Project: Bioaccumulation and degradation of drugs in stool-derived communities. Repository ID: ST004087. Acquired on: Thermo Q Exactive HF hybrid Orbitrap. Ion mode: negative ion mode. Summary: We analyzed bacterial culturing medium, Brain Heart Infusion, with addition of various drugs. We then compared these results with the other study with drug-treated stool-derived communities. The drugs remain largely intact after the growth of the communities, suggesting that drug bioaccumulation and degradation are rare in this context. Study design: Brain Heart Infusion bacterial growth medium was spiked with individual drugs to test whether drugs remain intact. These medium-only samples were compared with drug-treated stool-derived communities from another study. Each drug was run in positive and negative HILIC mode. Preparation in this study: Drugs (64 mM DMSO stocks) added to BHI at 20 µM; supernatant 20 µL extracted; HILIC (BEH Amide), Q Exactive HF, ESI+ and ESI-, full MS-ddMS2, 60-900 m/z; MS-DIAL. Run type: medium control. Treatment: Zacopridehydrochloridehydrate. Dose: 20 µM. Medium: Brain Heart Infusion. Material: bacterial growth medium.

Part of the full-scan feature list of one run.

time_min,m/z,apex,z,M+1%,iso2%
2.26,215.082,4.4e5,-,-,-
2.26,290.104,3.6e5,-,-,-
2.26,425.193,3.5e5,-,-,-
2.26,228.037,3.3e5,-,-,-
2.26,212.056,3.3e5,-,-,-
2.26,239.044,3.0e5,-,-,-
2.26,415.202,2.7e5,-,-,-
2.26,309.109,2.7e5,-,-,-
2.26,170.833,2.6e5,-,-,-
2.26,265.083,2.5e5,-,-,-
2.26,193.090,2.2e5,-,-,-
2.26,247.040,1.6e5,-,-,-
2.26,231.044,1.6e5,-,-,-
2.26,146.045,1.5e5,-,-,-
2.26,405.155,1.4e6,-,-,-
2.26,205.839,1.4e6,-,-,-
2.26,369.178,1.2e6,-,-,-
2.26,245.114,1.2e6,-,-,-
2.26,207.836,9.8e5,-,-,-
2.26,252.057,9.3e5,-,-,-
2.26,299.102,8.3e5,-,-,-
2.26,366.180,7.0e5,-,-,-
2.26,247.049,6.1e5,-,-,-
2.26,300.157,5.9e5,-,-,-
2.26,167.001,5.7e5,-,-,-
2.26,488.262,5.2e5,-,-,-
2.26,152.002,4.9e5,-,-,-
2.26,316.151,4.7e5,-,-,-
2.26,257.114,4.6e5,-,-,-
2.26,407.152,4.5e5,-,-,-
2.26,198.808,4.3e5,-,-,-
2.26,442.231,4.2e5,-,-,-
2.26,423.181,3.5e5,-,-,-
2.26,112.040,3.3e5,-,-,-
2.26,495.205,3.2e5,-,-,-
2.26,125.872,3.1e5,-,-,-
2.26,449.181,3.0e5,-,-,-
2.26,491.214,3.0e5,-,-,-
2.26,462.246,2.5e5,-,-,-
2.26,183.082,2.4e5,-,-,-
2.26,266.104,2.3e5,-,-,-
2.26,443.288,2.2e5,-,-,-
2.26,216.036,2.2e5,-,-,-
2.26,245.078,2.2e5,-,-,-
2.26,328.151,2.1e5,-,-,-
2.26,172.061,1.7e5,-,-,-
2.26,199.108,1.6e5,-,-,-
2.26,200.092,1.5e5,-,-,-
2.26,186.077,1.4e5,-,-,-
2.26,199.072,1.4e5,-,-,-
2.26,223.109,1.4e5,-,-,-
2.27,215.067,4.9e5,-,-,-
2.27,466.231,4.1e5,-,-,-
2.27,368.177,2.2e5,-,-,-
2.27,299.016,1.9e5,-,-,-
2.27,88.003,1.5e5,-,-,-
2.27,160.061,1.4e5,-,-,-
2.28,314.209,1.4e6,1,19,-
2.28,68.995,1.0e6,-,-,-
2.28,457.163,4.3e5,-,-,-
2.28,332.165,4.2e5,-,-,-
2.28,95.807,3.8e5,-,-,-
2.28,239.059,2.0e5,-,-,-
2.28,105.018,1.4e5,-,-,-
2.28,130.957,1.6e6,-,-,-
2.28,238.004,1.2e6,-,-,-
2.28,445.129,1.2e6,-,-,-
2.28,279.012,7.5e5,-,-,-
2.28,344.135,6.9e5,-,-,-
2.28,379.162,5.6e5,-,-,-
2.28,551.320,5.3e5,1,34,-
2.28,360.977,5.2e5,-,-,-
2.28,407.172,4.2e5,-,-,-
2.28,240.001,3.5e5,-,-,-
2.28,116.050,3.4e5,-,-,-
2.28,196.072,3.2e5,-,-,-
2.28,208.114,3.1e5,-,-,-
2.28,236.104,2.7e5,-,-,-
2.28,310.002,2.4e5,-,-,-
2.28,249.088,2.4e5,-,-,-
2.29,467.191,1.2e6,1,22,-
2.29,406.118,1.2e6,-,-,-
2.29,184.072,6.7e5,-,-,-
2.29,120.927,6.1e5,-,-,-
2.29,316.140,5.6e5,-,-,-
2.29,490.079,5.3e5,-,-,-
2.29,241.038,4.8e5,-,-,-
2.29,165.068,4.6e5,-,-,-
2.29,210.077,4.1e5,-,-,-
2.29,292.075,2.7e5,-,-,-
2.29,321.965,2.4e5,-,-,-
2.29,164.663,1.4e5,-,-,-
2.29,163.482,1.4e5,-,-,-
2.29,456.237,1.4e5,-,-,-
2.30,417.226,1.0e6,1,24,-
2.30,454.967,6.1e5,-,-,-
2.30,238.131,3.9e5,-,-,-
2.30,574.041,3.2e5,-,-,-
2.30,405.927,3.1e5,-,-,-
2.30,325.000,2.4e5,-,-,-
2.30,538.928,2.2e5,-,-,-
2.30,62.008,2.1e5,-,-,-
2.30,62.009,2.0e5,-,-,-
2.30,551.154,2.0e5,-,-,-
2.30,407.924,1.8e5,-,-,-
2.30,291.146,1.4e6,1,18,-
2.30,397.246,8.0e5,1,24,-
2.30,499.917,8.0e5,-,-,-
2.30,242.078,5.8e5,-,-,-
2.30,583.879,4.8e5,-,-,-
2.30,257.162,4.0e5,-,-,-
2.30,303.167,3.9e5,-,-,-
2.30,410.170,3.8e5,-,-,-
2.30,288.084,3.7e5,-,-,-
2.30,501.916,3.1e5,-,-,-
2.30,543.190,2.4e5,-,-,-
2.30,342.178,2.3e5,-,-,-
2.30,667.841,2.0e5,-,-,-
2.30,288.851,2.0e5,-,-,-
2.30,585.877,1.9e5,-,-,-
2.30,257.068,1.6e5,-,-,-
2.31,431.230,5.9e5,1,28,-
2.31,337.152,4.3e5,-,-,-
2.31,214.919,3.1e5,-,-,-
2.31,370.815,3.1e5,-,-,-
2.31,454.777,2.3e5,-,-,-
2.31,153.032,2.3e5,-,-,-
2.31,384.154,2.1e5,-,-,-
2.31,372.813,1.8e5,-,-,-
2.31,211.062,1.7e5,-,-,-
2.31,392.194,1.5e5,-,-,-
2.31,456.774,1.4e5,-,-,-
2.32,299.138,1.3e6,-,-,-
2.32,363.179,1.2e6,-,-,-
2.32,291.099,1.1e6,1,19,-
2.32,247.112,7.9e5,-,-,-
2.32,381.972,7.6e5,-,-,-
2.32,425.204,6.6e5,1,24,-
2.32,298.010,6.2e5,-,-,-
2.32,465.933,4.1e5,-,-,-
2.32,549.895,3.4e5,-,-,-
2.32,633.856,3.0e5,-,-,-
2.32,716.690,2.3e5,-,-,-
2.32,375.060,2.1e5,-,-,-
2.32,300.135,2.1e5,-,-,-
2.32,282.156,1.9e5,-,-,-
2.32,233.154,1.9e5,-,-,-
2.32,345.086,1.8e5,-,-,-
2.32,131.084,1.8e5,-,-,-
2.32,279.084,1.8e5,-,-,-
2.32,467.931,1.5e5,-,-,-
2.32,717.818,1.4e5,-,-,-
2.32,211.082,1.3e5,-,-,-
2.33,464.805,1.5e6,1,9,34
2.33,261.124,1.4e6,1,14,-
2.33,548.767,1.1e6,-,-,-
2.33,409.184,5.8e5,1,19,-
2.33,200.067,5.4e5,-,-,-
2.33,632.728,5.0e5,-,-,-
2.33,550.765,4.4e5,-,-,-
2.33,170.056,4.0e5,-,-,-
2.33,634.727,3.2e5,-,-,-
2.33,176.092,2.3e5,-,-,-
2.33,439.220,1.9e5,-,-,-
2.33,551.893,1.9e5,-,-,-
2.33,718.689,1.5e5,-,-,-
2.33,197.066,7.3e5,1,9,-
2.33,243.062,6.3e5,1,12,-
2.33,429.218,4.8e5,1,23,-
2.33,224.115,3.3e5,-,-,-
2.33,538.738,1.9e5,-,-,-
2.33,196.947,1.8e5,-,-,-
2.34,318.158,9.3e5,-,-,-
2.34,364.163,2.9e5,-,-,-
2.34,468.148,2.3e5,-,-,-
2.35,310.151,1.3e6,-,-,-
2.35,119.034,9.5e5,-,-,-
2.35,311.102,8.3e5,1,16,-
2.35,293.151,7.3e5,1,19,-
2.35,332.165,4.4e5,-,-,-
2.35,141.066,1.6e5,-,-,-
2.35,616.245,1.4e5,-,-,-
2.35,395.063,1.4e5,-,-,-
2.36,333.178,4.6e5,-,-,-
2.36,287.173,4.3e5,-,-,-
2.36,237.099,3.4e5,-,-,-
2.36,357.214,6.3e5,1,18,-
2.36,210.124,4.8e5,-,-,-
2.36,185.045,4.2e5,-,-,-
2.36,228.137,1.9e5,-,-,-
2.36,323.149,1.7e5,-,-,-
2.36,455.288,1.5e5,-,-,-
2.36,612.337,1.4e5,-,-,-
2.36,456.181,1.4e5,-,-,-
2.36,232.119,1.4e5,-,-,-
2.37,265.989,1.4e6,-,-,-
2.37,68.995,7.6e5,-,-,-
2.37,229.083,7.3e5,-,-,-
2.37,360.131,7.2e5,-,-,-
2.37,361.107,7.2e5,1,18,-
2.37,210.088,6.2e5,-,-,-
2.37,364.188,5.8e5,1,23,-
2.37,348.160,5.6e5,1,18,-
2.37,336.170,5.3e5,-,-,-
2.37,401.241,5.0e5,-,-,-
2.37,491.194,4.7e5,-,-,-
2.37,406.105,4.7e5,1,21,-
2.37,448.231,4.6e5,-,-,-
2.37,146.938,4.4e5,-,-,-
2.37,360.099,4.2e5,-,-,-
2.37,267.986,4.1e5,-,-,-
2.37,362.176,3.2e5,-,-,-
2.37,194.012,2.9e5,-,-,-
2.37,385.246,2.3e5,-,-,-
2.37,461.241,2.2e5,1,32,-
2.37,231.098,2.2e5,-,-,-
2.37,424.122,2.1e5,-,-,-
2.37,279.099,2.1e5,-,-,-
2.37,421.222,2.1e5,-,-,-
2.37,415.257,2.1e5,-,-,-
2.37,140.985,1.9e5,-,-,-
2.37,245.096,1.8e5,-,-,-
2.37,477.283,1.8e5,-,-,-
2.37,317.021,1.8e5,-,-,-
2.37,263.117,1.8e5,-,-,-
2.37,218.103,1.7e5,-,-,-
2.37,136.076,1.7e5,-,-,-
2.37,260.071,1.6e5,-,-,-
2.37,366.180,1.6e5,-,-,-
2.37,359.979,1.5e5,-,-,-
2.37,445.068,1.5e5,-,-,-
2.37,362.136,1.5e5,-,-,-
2.37,123.056,1.4e5,-,-,-
2.37,275.010,1.4e5,-,-,-
2.37,170.870,1.4e5,-,-,-
2.37,346.162,1.4e5,-,-,-
2.38,113.024,1.5e6,-,-,-
2.38,527.247,1.1e6,1,27,-
2.38,266.088,9.1e5,-,-,-
2.38,71.013,8.5e5,-,-,-
2.38,256.059,8.0e5,-,-,-
2.38,254.067,7.5e5,1,15,-
2.38,143.034,7.2e5,-,-,-
2.38,197.012,6.5e5,-,-,-
2.38,101.024,5.7e5,-,-,-
2.38,201.088,5.7e5,-,-,-
2.38,480.257,5.5e5,1,19,-
2.38,366.046,5.2e5,-,-,-
2.38,61.987,4.6e5,-,-,-
2.38,377.193,4.0e5,-,-,-
2.38,334.177,3.9e5,-,-,-
2.38,537.305,3.7e5,-,-,-
2.38,272.125,3.6e5,-,-,-
2.38,284.071,3.4e5,-,-,-
2.38,180.899,3.3e5,-,-,-
2.38,275.089,3.2e5,-,-,-
2.38,128.071,3.2e5,-,-,-
2.38,172.061,2.9e5,-,-,-
2.38,454.267,2.8e5,-,-,-
2.38,274.022,2.6e5,-,-,-
2.38,389.182,2.5e5,-,-,-
2.38,258.056,2.5e5,-,-,-
2.38,94.994,2.3e5,-,-,-
2.38,399.188,2.3e5,-,-,-
2.38,242.052,2.2e5,-,-,-
2.38,149.045,2.1e5,-,-,-
2.38,286.141,2.1e5,-,-,-
2.38,352.165,2.1e5,-,-,-
2.38,235.072,2.0e5,-,-,-
2.38,338.167,1.8e5,-,-,-
2.38,240.099,1.8e5,-,-,-
2.38,171.077,1.6e5,-,-,-
2.38,289.141,1.5e5,-,-,-
2.38,492.256,1.5e5,-,-,-
2.38,94.980,1.3e5,-,-,-
2.38,239.078,1.3e5,-,-,-
2.38,413.241,1.3e5,-,-,-
2.38,296.099,1.1e6,1,11,-
2.38,189.040,6.9e5,-,-,-
2.38,545.284,6.8e5,1,29,-
2.38,201.124,5.8e5,-,-,-
2.38,364.128,5.3e5,1,14,29
2.38,354.126,4.6e5,-,-,-
2.38,350.172,4.2e5,-,-,-
2.38,371.230,4.0e5,1,25,-
2.38,395.167,3.7e5,-,-,-
2.38,220.082,3.6e5,-,-,-
2.38,501.305,3.4e5,-,-,-
2.38,324.193,3.3e5,-,-,-
2.38,427.256,2.5e5,-,-,-
2.38,615.315,2.2e5,-,-,-
2.38,174.077,2.1e5,-,-,-
2.38,211.072,2.0e5,-,-,-
2.38,243.146,2.0e5,-,-,-
2.38,147.066,1.9e5,-,-,-
2.38,74.024,1.8e5,-,-,-
2.38,429.272,1.6e5,-,-,-
2.38,440.252,1.4e5,-,-,-
2.38,277.071,1.4e5,-,-,-
2.38,356.123,1.3e5,-,-,-
2.39,174.040,1.3e6,-,-,-
2.39,551.284,9.0e5,1,28,-
2.39,188.056,8.8e5,1,10,-
2.39,279.135,8.6e5,-,-,-
2.39,356.183,6.9e5,1,17,-
2.39,393.200,6.1e5,-,-,-
2.39,241.094,6.0e5,-,-,-
2.39,399.164,4.6e5,-,-,-
2.39,819.427,4.6e5,1,50,-
2.39,283.069,4.2e5,-,-,-
2.39,387.150,4.0e5,-,-,-
2.39,313.114,3.3e5,-,-,-
2.39,453.236,3.3e5,-,-,-
2.39,130.059,3.0e5,-,-,-
2.39,459.199,1.7e5,-,-,-
2.39,452.215,1.5e5,-,-,-
2.39,264.055,1.5e5,-,-,-
2.39,159.029,1.5e5,-,-,-
2.39,246.088,1.4e5,-,-,-
2.40,298.177,2.6e5,-,-,-
2.40,367.154,2.1e5,-,-,-
2.40,420.235,1.7e5,-,-,-
2.40,525.305,1.6e5,-,-,-
2.41,130.014,1.0e6,-,-,-
2.41,534.297,3.0e5,-,-,-
2.41,137.986,2.4e5,-,-,-
2.41,514.325,2.1e5,-,-,-
2.41,119.029,1.8e5,-,-,-
2.41,574.336,1.6e6,1,34,6
2.41,400.170,1.3e6,1,15,-
2.41,502.325,1.1e6,-,-,-
2.41,190.928,7.6e5,-,-,-
2.41,226.131,6.8e5,-,-,-
2.41,253.119,1.3e5,-,-,-
2.42,310.078,9.9e5,1,11,-
2.42,573.362,9.5e5,1,34,-
2.42,335.182,3.9e5,-,-,-
2.42,157.061,3.6e5,-,-,-
2.42,431.288,3.5e5,-,-,-
2.42,417.199,3.3e5,1,24,-
2.42,100.003,1.8e5,-,-,-
2.42,337.126,1.5e5,-,-,-
2.42,71.545,1.4e5,-,-,-
2.42,71.544,1.4e5,-,-,-
2.43,728.346,8.6e5,1,36,-
2.43,219.044,8.5e5,-,-,-
2.43,202.072,6.2e5,1,13,-
2.43,61.987,5.2e5,-,-,-
2.43,374.087,3.0e5,-,-,-
2.43,447.246,3.0e5,-,-,-
2.43,349.173,2.8e5,-,-,-
2.43,368.120,2.7e5,-,-,-
2.43,232.082,2.6e5,-,-,-
2.43,399.108,2.3e5,-,-,-
2.43,251.116,1.8e5,-,-,-
2.43,369.214,1.6e5,-,-,-
2.43,202.996,1.5e5,-,-,-
2.43,387.225,1.0e6,1,16,-
2.43,146.045,8.5e5,-,-,-
2.43,68.995,7.9e5,-,-,-
2.43,633.326,4.9e5,1,32,-
2.43,241.083,4.3e5,-,-,-
2.43,343.199,3.7e5,-,-,-
2.43,516.250,3.0e5,-,-,-
2.43,370.137,3.0e5,-,-,-
2.43,326.109,2.4e5,-,-,-
2.43,126.055,2.2e5,-,-,-
2.43,232.005,1.8e5,-,-,-
2.43,484.278,1.8e5,-,-,-
2.43,330.167,1.6e5,-,-,-
2.43,478.241,1.4e5,-,-,-
2.44,448.230,9.3e5,1,14,-
2.44,293.974,8.3e5,-,-,-
2.44,301.141,7.3e5,-,-,-
2.44,355.162,7.3e5,1,23,-
2.44,277.119,7.2e5,1,21,-
2.44,98.024,4.4e5,-,-,-
2.44,369.178,4.4e5,1,21,-
2.44,335.073,4.4e5,-,-,-
2.44,274.120,3.8e5,-,-,-
2.44,147.029,3.8e5,-,-,-
2.44,193.073,3.3e5,-,-,-
2.44,397.019,3.3e5,-,-,-
2.44,201.051,3.1e5,-,-,-
2.44,237.099,2.8e5,-,-,-
2.44,513.304,2.8e5,-,-,-
2.44,371.230,2.7e5,-,-,-
2.44,74.024,2.4e5,-,-,-
2.44,185.093,2.3e5,-,-,-
2.44,275.089,2.2e5,-,-,-
2.44,391.139,2.2e5,-,-,-
2.44,319.152,2.0e5,-,-,-
2.44,301.177,2.0e5,-,-,-
2.44,272.125,1.9e5,-,-,-
2.44,469.230,1.9e5,-,-,-
2.44,243.099,1.8e5,-,-,-
2.44,357.178,1.7e5,-,-,-
2.44,384.233,1.7e5,-,-,-
2.44,283.945,1.7e5,-,-,-
2.44,492.256,1.6e5,-,-,-
